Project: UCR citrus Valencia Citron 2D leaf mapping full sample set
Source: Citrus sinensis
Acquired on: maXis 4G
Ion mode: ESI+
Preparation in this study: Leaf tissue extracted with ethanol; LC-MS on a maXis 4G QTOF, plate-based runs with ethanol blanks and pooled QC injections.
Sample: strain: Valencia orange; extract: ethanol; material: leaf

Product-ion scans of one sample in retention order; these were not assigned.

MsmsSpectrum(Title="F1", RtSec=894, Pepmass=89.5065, mzs=[87.0039, 77.9988, 86.0060, 82.9952], intensities=[100.0, 25.3, 6.5, 6.0])

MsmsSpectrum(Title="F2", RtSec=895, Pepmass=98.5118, mzs=[87.0038, 96.0101, 77.9977, 88.0291, 90.9475, 81.9909, 92.0019, 82.9946, 95.0119, 97.0094, 87.0353, 96.1338], intensities=[100.0, 45.9, 35.0, 11.8, 11.2, 10.9, 9.2, 8.7, 8.1, 7.6, 5.3, 4.5])

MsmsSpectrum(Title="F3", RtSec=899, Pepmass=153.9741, mzs=[132.9578, 142.9536, 150.9663, 113.9648, 131.9751, 100.9427, 111.9847, 130.9685, 111.9687, 116.9297, 126.9562, 140.9528, 152.0816, 90.9487, 118.9398, 74.9376, 130.9831, 104.9604, 144.9575, 153.9768, 83.9305, 84.9620, 112.9526, 127.0677, 133.0043, 133.9515, 143.9267, 138.9561, 143.9446, 147.9351, 102.9500, 107.9567, 135.9251, 133.9286, 143.9677, 149.9739], intensities=[100.0, 41.2, 23.2, 13.5, 11.3, 10.2, 8.1, 6.6, 6.5, 6.1, 5.9, 5.7, 5.7, 5.5, 5.0, 4.9, 4.9, 4.7, 4.7, 4.4, 4.2, 3.9, 3.6, 3.6, 3.5, 3.4, 3.4, 3.2, 3.2, 3.2, 3.0, 3.0, 2.8, 2.7, 2.7, 2.7])

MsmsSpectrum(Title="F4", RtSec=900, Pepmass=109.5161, mzs=[87.0039, 99.9476, 77.9984, 96.0082, 82.9971, 88.0032, 86.0093, 92.9992, 77.0023, 90.9472, 99.0141, 97.9562, 106.0167, 91.9448], intensities=[100.0, 42.1, 23.3, 14.8, 11.3, 9.2, 8.5, 4.1, 3.6, 3.0, 2.9, 2.6, 2.6, 2.1])

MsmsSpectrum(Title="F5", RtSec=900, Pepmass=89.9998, mzs=[87.0045, 77.9982, 82.9976, 78.9975], intensities=[100.0, 34.7, 5.5, 5.1])
